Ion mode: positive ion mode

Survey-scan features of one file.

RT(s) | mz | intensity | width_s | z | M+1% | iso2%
378 | 260.658 | 6.7e3 | 3 | - | - | -
378 | 318.613 | 6.2e3 | 2 | - | - | -
378 | 983.130 | 4.5e3 | 2 | - | - | -
379 | 502.105 | 3.4e4 | 2 | - | - | -
379 | 500.860 | 3.2e4 | 1 | - | - | -
379 | 259.658 | 2.8e4 | 3 | 2 | 42 | -
379 | 499.474 | 2.5e4 | 2 | - | - | -
379 | 499.581 | 2.3e4 | 3 | - | - | -
379 | 992.241 | 1.9e4 | 2 | - | - | -
379 | 599.690 | 1.6e4 | 2 | - | - | -
379 | 771.962 | 1.5e4 | 2 | 2 | 78 | -
379 | 522.796 | 1.4e4 | 2 | 1 | 24 | -
379 | 485.779 | 1.1e4 | 3 | - | - | -
379 | 500.986 | 1.1e4 | 2 | - | - | -
379 | 926.515 | 1.1e4 | 3 | 1 | 41 | -
379 | 992.402 | 9.7e3 | 1 | - | - | -
379 | 291.617 | 8.8e3 | 3 | - | - | -
379 | 159.947 | 8.2e3 | 4 | - | - | -
379 | 730.405 | 7.6e3 | 3 | 2 | 72 | -
379 | 478.551 | 7.3e3 | 2 | - | - | -
379 | 270.144 | 7.1e3 | 3 | - | - | -
379 | 298.145 | 6.0e3 | 4 | - | - | -
379 | 275.634 | 5.9e3 | 4 | - | - | -
379 | 200.973 | 5.4e3 | 5 | - | - | -
379 | 218.983 | 4.3e3 | 5 | - | - | -
379 | 295.642 | 3.8e3 | 3 | - | - | -
379 | 289.177 | 2.7e4 | 4 | 2 | 41 | -
379 | 269.647 | 2.6e4 | 3 | - | - | -
379 | 525.301 | 2.1e4 | 3 | 2 | 39 | -
379 | 177.957 | 2.0e4 | 5 | - | - | -
379 | 258.643 | 1.9e4 | 2 | - | - | -
379 | 269.160 | 1.8e4 | 3 | - | - | -
379 | 763.262 | 1.7e4 | 2 | 2 | 92 | -
379 | 351.202 | 1.5e4 | 3 | 3 | 70 | -
379 | 297.147 | 1.3e4 | 3 | 2 | 31 | -
379 | 521.641 | 1.3e4 | 3 | 3 | 72 | -
379 | 516.049 | 1.2e4 | 2 | - | - | -
379 | 268.318 | 9.8e3 | 3 | - | - | -
379 | 997.675 | 8.6e3 | 3 | 1 | 44 | -
379 | 641.368 | 7.6e3 | 2 | 1 | 45 | -
379 | 507.557 | 7.1e3 | 1 | - | - | -
379 | 296.057 | 6.3e3 | 4 | - | - | -
379 | 290.176 | 6.1e3 | 4 | - | - | -
379 | 314.028 | 5.6e3 | 3 | - | - | -
379 | 268.824 | 5.1e3 | 3 | - | - | -
379 | 681.421 | 4.8e3 | 2 | 3 | 118 | -
379 | 321.182 | 4.2e3 | 3 | - | - | -
379 | 873.184 | 3.8e3 | 2 | - | - | -
379 | 518.732 | 2.4e4 | 4 | - | - | -
379 | 517.309 | 2.0e4 | 3 | 2 | 40 | -
379 | 502.284 | 1.9e4 | 3 | - | - | -
379 | 374.189 | 1.4e4 | 4 | 2 | 34 | -
379 | 534.789 | 1.2e4 | 3 | 1 | 30 | -
379 | 342.336 | 1.2e4 | 4 | 1 | 22 | -
379 | 543.274 | 8.3e3 | 3 | 2 | 63 | -
379 | 641.362 | 8.0e3 | 3 | 1 | 43 | -
379 | 336.221 | 7.7e3 | 4 | - | - | -
379 | 564.772 | 6.8e3 | 3 | - | - | -
379 | 148.533 | 6.6e3 | 4 | - | - | -
379 | 136.931 | 6.2e3 | 5 | - | - | -
379 | 516.647 | 5.7e3 | 3 | 3 | 71 | -
379 | 552.266 | 4.9e3 | 3 | - | - | -
379 | 362.518 | 4.6e3 | 3 | - | - | -
379 | 326.109 | 4.2e3 | 5 | - | - | -
379 | 540.302 | 3.9e3 | 2 | - | - | -
379 | 275.131 | 3.8e3 | 3 | - | - | -
379 | 281.672 | 3.8e3 | 2 | - | - | -
379 | 791.948 | 3.7e3 | 3 | - | - | -
379 | 161.979 | 3.7e3 | 5 | - | - | -
379 | 357.861 | 3.6e3 | 3 | - | - | -
380 | 765.980 | 3.5e4 | 3 | 2 | 85 | -
380 | 564.314 | 2.7e4 | 4 | 1 | 33 | -
380 | 557.797 | 1.5e4 | 4 | 2 | 48 | -
380 | 475.217 | 1.5e4 | 3 | - | - | -
380 | 805.462 | 1.1e4 | 3 | 2 | 87 | -
380 | 557.289 | 8.7e3 | 4 | - | - | -
380 | 796.975 | 8.0e3 | 3 | - | - | -
380 | 140.543 | 6.3e3 | 4 | - | - | -
380 | 539.284 | 4.1e3 | 2 | - | - | -
380 | 797.477 | 1.6e4 | 4 | 2 | 77 | -
380 | 277.665 | 1.4e4 | 4 | 2 | 38 | -
380 | 565.782 | 1.3e4 | 4 | 2 | 60 | -
380 | 598.278 | 1.2e4 | 5 | 1 | 19 | -
380 | 553.795 | 1.1e4 | 4 | 2 | 52 | -
380 | 595.273 | 1.0e4 | 6 | - | - | -
380 | 603.411 | 8.5e3 | 5 | - | - | -
380 | 788.982 | 7.2e3 | 4 | 2 | 99 | -
380 | 783.967 | 4.0e3 | 3 | 2 | 93 | -
380 | 317.610 | 3.9e3 | 7 | - | - | -
380 | 444.367 | 2.0e4 | 2 | - | - | -
380 | 559.382 | 1.4e4 | 4 | - | - | -
380 | 775.985 | 1.4e4 | 2 | 2 | 86 | -
380 | 318.117 | 1.0e4 | 5 | - | - | -
380 | 240.099 | 9.6e3 | 5 | - | - | -
380 | 602.271 | 8.8e3 | 5 | - | - | -
380 | 554.296 | 5.8e3 | 4 | - | - | -
380 | 664.244 | 4.1e3 | 5 | - | - | -
381 | 318.617 | 9.8e3 | 4 | - | - | -
381 | 586.305 | 7.4e3 | 4 | 1 | 25 | -
381 | 570.354 | 6.0e3 | 3 | 1 | 31 | -
381 | 665.260 | 4.7e3 | 6 | 1 | 34 | -
381 | 778.989 | 4.4e3 | 2 | 2 | 103 | -
381 | 519.559 | 4.0e3 | 3 | - | - | -
381 | 522.589 | 1.9e4 | 2 | - | - | -
381 | 301.633 | 1.8e4 | 6 | 2 | 40 | -
381 | 555.293 | 1.3e4 | 6 | 1 | 26 | -
381 | 306.129 | 8.4e3 | 7 | 2 | 29 | -
381 | 521.331 | 6.5e3 | 3 | - | - | -
381 | 619.257 | 4.8e3 | 3 | - | - | -
381 | 576.655 | 4.8e3 | 3 | - | - | -
381 | 283.261 | 3.6e3 | 3 | - | - | -
381 | 603.301 | 2.2e4 | 2 | 1 | 25 | -
381 | 606.308 | 1.2e4 | 3 | 1 | 27 | -
381 | 272.666 | 8.0e3 | 3 | 1 | 24 | -
381 | 665.252 | 5.2e3 | 3 | 1 | 31 | -
381 | 618.246 | 5.2e3 | 3 | - | - | -
381 | 604.438 | 4.6e3 | 3 | - | - | -
381 | 365.135 | 3.4e4 | 3 | 1 | 20 | -
381 | 532.618 | 9.6e3 | 2 | - | - | -
381 | 560.411 | 9.4e3 | 3 | 1 | 32 | -
381 | 553.309 | 6.9e3 | 3 | - | - | -
381 | 322.632 | 5.9e3 | 3 | - | - | -
381 | 521.787 | 3.5e3 | 3 | - | - | -
382 | 399.251 | 2.9e4 | 3 | - | - | -
382 | 553.316 | 7.7e3 | 4 | - | - | -
382 | 255.144 | 5.7e3 | 2 | - | - | -
382 | 471.330 | 3.4e4 | 3 | - | - | -
382 | 400.546 | 2.0e4 | 3 | - | - | -
382 | 516.387 | 1.4e4 | 3 | 1 | 29 | -
382 | 611.248 | 9.6e3 | 5 | 1 | 33 | -
382 | 488.583 | 7.7e3 | 2 | - | - | -
382 | 435.306 | 5.9e3 | 3 | 2 | 63 | -
382 | 603.534 | 4.4e3 | 6 | - | - | -
382 | 509.287 | 8.3e3 | 4 | 1 | 32 | -
382 | 315.180 | 5.8e3 | 4 | - | - | -
383 | 472.361 | 2.4e4 | 3 | 1 | 29 | -
383 | 428.333 | 2.0e4 | 4 | 1 | 23 | -
383 | 473.266 | 1.6e4 | 4 | - | - | -
383 | 271.154 | 1.1e4 | 4 | 1 | 18 | -
383 | 384.305 | 9.2e3 | 4 | - | - | -
383 | 255.945 | 7.9e3 | 4 | - | - | -
383 | 465.261 | 7.1e3 | 3 | 1 | 22 | -
383 | 158.961 | 4.8e3 | 6 | - | - | -
383 | 437.194 | 4.5e3 | 16 | - | - | -
383 | 449.504 | 4.0e3 | 2 | - | - | -
383 | 377.206 | 3.6e3 | 3 | - | - | -
383 | 121.064 | 3.6e3 | 4 | - | - | -
383 | 147.035 | 3.5e3 | 4 | - | - | -
383 | 383.279 | 3.1e4 | 4 | - | - | -
383 | 143.996 | 1.2e4 | 5 | - | - | -
383 | 167.013 | 9.7e3 | 6 | - | - | -
383 | 405.467 | 6.7e3 | 3 | - | - | -
383 | 356.279 | 6.6e3 | 4 | - | - | -
383 | 184.983 | 4.3e3 | 4 | - | - | -
383 | 274.121 | 4.0e3 | 4 | - | - | -
383 | 337.273 | 1.5e4 | 4 | 1 | 22 | -
383 | 547.234 | 1.1e4 | 4 | 1 | 23 | -
383 | 531.267 | 9.2e3 | 3 | 1 | 25 | -
383 | 184.002 | 8.3e3 | 3 | - | - | -
383 | 239.966 | 5.9e3 | 5 | - | - | -
383 | 408.291 | 5.0e3 | 3 | 1 | 29 | -
383 | 272.936 | 4.9e3 | 3 | - | - | -
383 | 227.127 | 4.0e3 | 3 | - | - | -
383 | 139.018 | 3.7e3 | 7 | - | - | -
384 | 214.918 | 2.6e4 | 5 | 1 | 7 | -
384 | 142.976 | 2.2e4 | 6 | - | - | -
384 | 317.207 | 1.9e4 | 3 | - | - | -
384 | 61.008 | 7.4e3 | 7 | - | - | -
384 | 272.933 | 5.3e3 | 5 | - | - | -
384 | 474.269 | 3.6e3 | 4 | - | - | -
384 | 97.991 | 2.8e4 | 7 | - | - | -
384 | 81.520 | 2.1e4 | 7 | - | - | -
384 | 84.960 | 2.0e4 | 6 | - | - | -
384 | 110.008 | 1.1e4 | 6 | 1 | 16 | 15
384 | 123.040 | 9.3e3 | 8 | - | - | -
384 | 507.296 | 7.1e3 | 4 | - | - | -
384 | 225.911 | 5.3e3 | 7 | - | - | -
384 | 128.019 | 5.3e3 | 6 | - | - | -
384 | 327.247 | 4.6e3 | 3 | - | - | -
384 | 217.104 | 3.9e3 | 6 | - | - | -
384 | 73.532 | 3.9e3 | 7 | - | - | -
384 | 151.035 | 3.8e3 | 6 | - | - | -
384 | 124.086 | 3.0e4 | 7 | - | - | -
384 | 158.027 | 2.5e4 | 8 | - | - | -
384 | 303.231 | 7.0e3 | 3 | 1 | 22 | -
384 | 232.927 | 4.9e3 | 5 | - | - | -
384 | 185.114 | 4.9e3 | 6 | - | - | -
384 | 198.938 | 4.4e3 | 5 | 1 | 22 | -
384 | 231.907 | 4.1e3 | 4 | - | - | -
384 | 399.768 | 3.6e3 | 5 | - | - | -
385 | 112.978 | 8.7e3 | 7 | - | - | -
385 | 156.041 | 6.5e3 | 8 | 2 | 15 | -
385 | 82.015 | 4.9e3 | 7 | - | - | -
385 | 125.083 | 4.7e3 | 7 | - | - | -
385 | 134.117 | 3.8e3 | 6 | - | - | -
385 | 301.074 | 3.9e3 | 5 | - | - | -
386 | 316.230 | 1.1e4 | 3 | - | - | -
386 | 725.554 | 9.7e3 | 3 | 1 | 44 | -
386 | 780.544 | 5.8e3 | 3 | 1 | 44 | -
386 | 287.609 | 5.4e3 | 3 | - | - | -
386 | 587.160 | 4.3e3 | 3 | 1 | 28 | -
386 | 603.228 | 3.8e3 | 3 | - | - | -
386 | 310.102 | 3.7e3 | 3 | - | - | -
386 | 268.633 | 1.3e4 | 4 | - | - | -
386 | 301.609 | 1.3e4 | 3 | 2 | 28 | -
386 | 510.267 | 1.1e4 | 2 | 2 | 72 | -
386 | 581.251 | 8.6e3 | 3 | - | - | -
386 | 470.383 | 8.1e3 | 2 | - | - | -
386 | 804.550 | 7.3e3 | 3 | 1 | 40 | -
386 | 586.240 | 6.4e3 | 3 | - | - | -
386 | 564.260 | 4.9e3 | 3 | - | - | -
386 | 548.278 | 4.2e3 | 2 | - | - | -
386 | 293.619 | 4.0e3 | 3 | 2 | 48 | -
386 | 457.204 | 2.7e4 | 2 | - | - | -
386 | 498.231 | 2.7e4 | 3 | - | - | -
386 | 629.313 | 1.8e4 | 3 | 1 | 26 | -
386 | 481.930 | 1.6e4 | 2 | - | - | -
386 | 536.227 | 1.5e4 | 3 | 1 | 37 | 43
386 | 278.604 | 1.3e4 | 3 | - | - | -
386 | 757.910 | 1.2e4 | 2 | 2 | 75 | -
386 | 502.518 | 1.2e4 | 2 | - | - | -
386 | 462.518 | 9.8e3 | 2 | - | - | -
386 | 252.643 | 7.3e3 | 4 | - | - | -
386 | 475.430 | 7.2e3 | 2 | - | - | -
386 | 366.173 | 4.8e3 | 3 | 2 | 44 | -
386 | 527.245 | 4.7e3 | 2 | - | - | -
386 | 954.513 | 4.3e3 | 3 | - | - | -
386 | 269.616 | 3.8e3 | 3 | - | - | -
387 | 308.294 | 2.9e4 | 3 | - | - | -
387 | 959.603 | 2.2e4 | 2 | 1 | 44 | -
387 | 518.760 | 1.7e4 | 3 | - | - | -
387 | 491.293 | 1.7e4 | 2 | - | - | -
387 | 981.577 | 1.0e4 | 2 | 1 | 53 | -
387 | 440.527 | 1.0e4 | 2 | - | - | -
387 | 778.930 | 7.7e3 | 3 | 2 | 84 | -
387 | 531.288 | 5.7e3 | 3 | 2 | 53 | -
387 | 936.500 | 4.6e3 | 2 | - | - | -
387 | 265.253 | 4.3e3 | 4 | - | - | -
387 | 422.302 | 2.5e4 | 3 | 1 | 23 | -
387 | 435.219 | 1.7e4 | 3 | - | - | -
387 | 539.278 | 1.1e4 | 2 | 2 | 45 | -
387 | 419.253 | 1.0e4 | 3 | - | - | -
387 | 239.636 | 3.3e4 | 4 | 2 | 22 | -
387 | 372.348 | 2.8e4 | 3 | 1 | 22 | -
387 | 512.316 | 1.5e4 | 3 | 2 | 72 | -
387 | 322.630 | 1.4e4 | 10 | 2 | 35 | -
387 | 486.267 | 1.0e4 | 6 | - | - | -
387 | 528.364 | 8.7e3 | 6 | - | - | -
387 | 397.270 | 8.7e3 | 3 | - | - | -
387 | 489.770 | 6.0e3 | 2 | 2 | 66 | -
387 | 314.641 | 5.8e3 | 5 | 2 | 41 | -
387 | 958.574 | 4.7e3 | 3 | - | - | -
387 | 977.533 | 4.2e3 | 2 | - | - | -
387 | 508.751 | 4.0e3 | 2 | - | - | -
387 | 321.208 | 3.9e3 | 7 | - | - | -
387 | 436.229 | 3.7e3 | 4 | - | - | -
388 | 497.248 | 2.0e4 | 4 | 2 | 44 | -
388 | 289.658 | 1.8e4 | 5 | - | - | -
388 | 470.288 | 1.4e4 | 2 | 2 | 66 | -
388 | 623.297 | 1.0e4 | 10 | 1 | 34 | -
388 | 590.330 | 6.4e3 | 5 | 1 | 42 | -
388 | 738.942 | 4.3e3 | 2 | 2 | 74 | -
388 | 283.261 | 3.9e3 | 3 | - | - | -
388 | 749.931 | 3.9e3 | 2 | - | - | -
388 | 759.570 | 3.6e3 | 27 | - | - | -
388 | 917.595 | 1.5e4 | 3 | 1 | 44 | 24
388 | 273.667 | 8.9e3 | 5 | - | - | -
388 | 501.300 | 5.4e3 | 3 | 2 | 44 | -
388 | 912.496 | 5.2e3 | 2 | - | - | -
388 | 552.319 | 5.1e3 | 3 | 2 | 60 | -
388 | 940.570 | 4.7e3 | 3 | 1 | 76 | -
388 | 729.931 | 4.0e3 | 3 | - | - | -
388 | 976.563 | 3.6e3 | 2 | - | - | -
388 | 625.455 | 1.8e4 | 2 | 1 | 28 | -
388 | 524.157 | 1.8e4 | 2 | - | - | -
388 | 184.072 | 1.7e4 | 4 | - | - | -
388 | 518.775 | 1.1e4 | 3 | 1 | 19 | -
388 | 477.780 | 1.0e4 | 3 | - | - | -
388 | 715.891 | 8.6e3 | 2 | 2 | 71 | -
388 | 526.887 | 8.1e3 | 2 | - | - | -
388 | 533.842 | 7.6e3 | 3 | 2 | 32 | -
388 | 802.002 | 6.0e3 | 3 | 2 | 94 | -
388 | 956.053 | 5.8e3 | 3 | 1 | 44 | -
388 | 788.616 | 5.2e3 | 15 | - | - | -
388 | 998.082 | 5.0e3 | 2 | - | - | -
388 | 759.969 | 5.0e3 | 3 | - | - | -
388 | 373.871 | 4.7e3 | 3 | 3 | 63 | -
388 | 159.946 | 4.6e3 | 5 | - | - | -
388 | 894.489 | 4.3e3 | 3 | 1 | 69 | -
388 | 506.784 | 4.0e3 | 2 | - | - | -
389 | 491.309 | 3.2e4 | 3 | 2 | 59 | -
389 | 439.941 | 3.2e4 | 2 | - | - | -
389 | 717.943 | 3.1e4 | 2 | 2 | 78 | -
389 | 875.585 | 3.0e4 | 2 | 1 | 42 | 16
389 | 364.260 | 2.3e4 | 3 | 1 | 18 | -
389 | 441.047 | 8.6e3 | 2 | - | - | -
389 | 479.797 | 7.4e3 | 3 | - | - | -
389 | 509.285 | 7.2e3 | 3 | 2 | 47 | -
389 | 728.931 | 7.1e3 | 3 | 2 | 96 | -
389 | 508.786 | 6.3e3 | 2 | 1 | 54 | 102
389 | 660.530 | 6.1e3 | 2 | - | - | -
389 | 770.959 | 5.9e3 | 4 | 2 | 80 | -
389 | 290.159 | 5.8e3 | 5 | - | - | -
389 | 931.506 | 5.5e3 | 3 | 1 | 71 | 60
389 | 290.640 | 5.1e3 | 4 | - | - | -
389 | 982.612 | 4.5e3 | 2 | 1 | 52 | -
389 | 499.531 | 4.3e3 | 2 | - | - | -
389 | 288.642 | 4.1e3 | 3 | - | - | -
389 | 914.038 | 3.9e3 | 2 | - | - | -
389 | 675.915 | 3.8e3 | 2 | 2 | 69 | -
389 | 399.225 | 3.6e3 | 2 | - | - | -
389 | 474.228 | 2.9e4 | 4 | - | - | -
389 | 736.912 | 1.8e4 | 3 | 2 | 79 | -
389 | 476.747 | 1.6e4 | 3 | - | - | -
389 | 494.219 | 1.3e4 | 3 | 1 | 41 | 43
389 | 460.499 | 1.3e4 | 3 | - | - | -
389 | 870.487 | 1.2e4 | 3 | 1 | 42 | -
389 | 897.557 | 1.2e4 | 3 | 1 | 47 | 28
389 | 449.783 | 1.2e4 | 3 | 1 | 25 | -
389 | 694.888 | 1.2e4 | 2 | 2 | 68 | -
389 | 510.287 | 1.1e4 | 2 | 2 | 61 | -
389 | 482.583 | 9.7e3 | 2 | - | - | -
389 | 442.535 | 8.7e3 | 2 | - | - | -
389 | 852.478 | 5.9e3 | 3 | 1 | 48 | -
389 | 240.622 | 5.8e3 | 2 | - | - | -
389 | 415.193 | 5.8e3 | 4 | - | - | -
389 | 271.650 | 5.5e3 | 4 | - | - | -
389 | 709.955 | 4.8e3 | 2 | 2 | 100 | -
389 | 345.853 | 3.8e3 | 3 | - | - | -
389 | 948.076 | 3.7e3 | 2 | - | - | -
389 | 260.658 | 3.2e4 | 3 | 2 | 28 | -
389 | 230.638 | 1.5e4 | 4 | 2 | 33 | -
389 | 251.152 | 1.5e4 | 3 | - | - | -
389 | 247.630 | 1.4e4 | 4 | 2 | 27 | -
389 | 451.212 | 1.2e4 | 4 | 1 | 17 | -
389 | 507.287 | 8.2e3 | 4 | - | - | -
389 | 345.169 | 5.7e3 | 3 | - | - | -
389 | 259.140 | 4.3e3 | 2 | - | - | -
389 | 143.954 | 4.2e3 | 3 | - | - | -
390 | 257.601 | 1.4e4 | 4 | - | - | -
390 | 468.759 | 6.1e3 | 4 | 2 | 49 | -
390 | 644.261 | 5.7e3 | 6 | - | - | -
390 | 506.275 | 1.4e4 | 4 | - | - | -
390 | 539.240 | 1.1e4 | 4 | 1 | 28 | -
390 | 625.391 | 7.2e3 | 24 | - | - | -
390 | 544.230 | 5.3e3 | 4 | - | - | -
390 | 530.324 | 4.9e3 | 3 | - | - | -
390 | 471.327 | 5.7e3 | 5 | - | - | -
390 | 513.281 | 3.8e3 | 2 | - | - | -
391 | 332.332 | 1.6e4 | 1 | - | - | -
391 | 151.034 | 8.6e3 | 11 | - | - | -
391 | 548.370 | 2.6e4 | 3 | 1 | 24 | -
391 | 327.290 | 1.2e4 | 3 | 1 | 21 | -
391 | 459.248 | 9.1e3 | 4 | - | - | -
391 | 472.360 | 3.7e3 | 12 | - | - | -
391 | 564.296 | 3.6e3 | 4 | - | - | -
391 | 468.307 | 2.8e4 | 5 | 1 | 20 | -
391 | 594.351 | 1.8e4 | 3 | 1 | 29 | -
391 | 570.351 | 1.2e4 | 2 | 1 | 29 | -
391 | 804.548 | 8.1e3 | 4 | - | - | -
391 | 305.662 | 6.4e3 | 3 | 2 | 41 | -
391 | 780.550 | 6.2e3 | 8 | - | - | -
391 | 400.305 | 5.0e3 | 7 | - | - | -
391 | 726.557 | 4.2e3 | 4 | - | - | -
391 | 293.662 | 3.8e3 | 4 | - | - | -
392 | 251.642 | 9.6e3 | 3 | - | - | -
392 | 480.705 | 8.6e3 | 3 | - | - | -
392 | 363.318 | 6.0e3 | 3 | - | - | -
392 | 810.595 | 5.0e3 | 12 | - | - | -
392 | 300.991 | 8.9e3 | 4 | 1 | 16 | 15
392 | 301.609 | 5.4e3 | 4 | - | - | -
392 | 428.335 | 4.2e3 | 19 | - | - | -
392 | 268.640 | 3.9e3 | 4 | - | - | -
393 | 274.656 | 1.2e4 | 5 | - | - | -
393 | 273.169 | 5.1e3 | 3 | - | - | -
393 | 272.936 | 3.7e3 | 2 | - | - | -
393 | 406.274 | 1.8e4 | 3 | - | - | -
393 | 314.642 | 5.1e3 | 4 | 2 | 52 | -
393 | 489.281 | 2.5e4 | 3 | 1 | 43 | -
393 | 399.178 | 1.0e4 | 3 | - | - | -
393 | 383.406 | 9.7e3 | 2 | - | - | -
393 | 259.153 | 5.6e3 | 2 | - | - | -
393 | 411.094 | 1.1e4 | 3 | - | - | -
393 | 301.139 | 5.1e3 | 5 | - | - | -
393 | 508.303 | 4.5e3 | 3 | - | - | -
393 | 371.100 | 3.6e3 | 3 | - | - | -
394 | 637.264 | 5.7e3 | 5 | 1 | 28 | -
394 | 621.296 | 5.1e3 | 6 | - | - | -
394 | 82.015 | 3.9e3 | 6 | - | - | -
394 | 412.092 | 3.9e3 | 3 | - | - | -
394 | 184.002 | 7.6e3 | 21 | - | - | -
394 | 272.933 | 4.2e3 | 5 | - | - | -
394 | 319.136 | 4.1e3 | 7 | - | - | -
395 | 97.991 | 2.4e4 | 31 | - | - | -
395 | 142.977 | 1.8e4 | 30 | - | - | -
395 | 255.945 | 6.9e3 | 3 | - | - | -
395 | 158.961 | 3.9e3 | 27 | - | - | -
395 | 524.296 | 3.1e4 | 5 | - | - | -
395 | 452.374 | 2.5e4 | 3 | 1 | 26 | -
395 | 283.261 | 5.4e3 | 3 | - | - | -
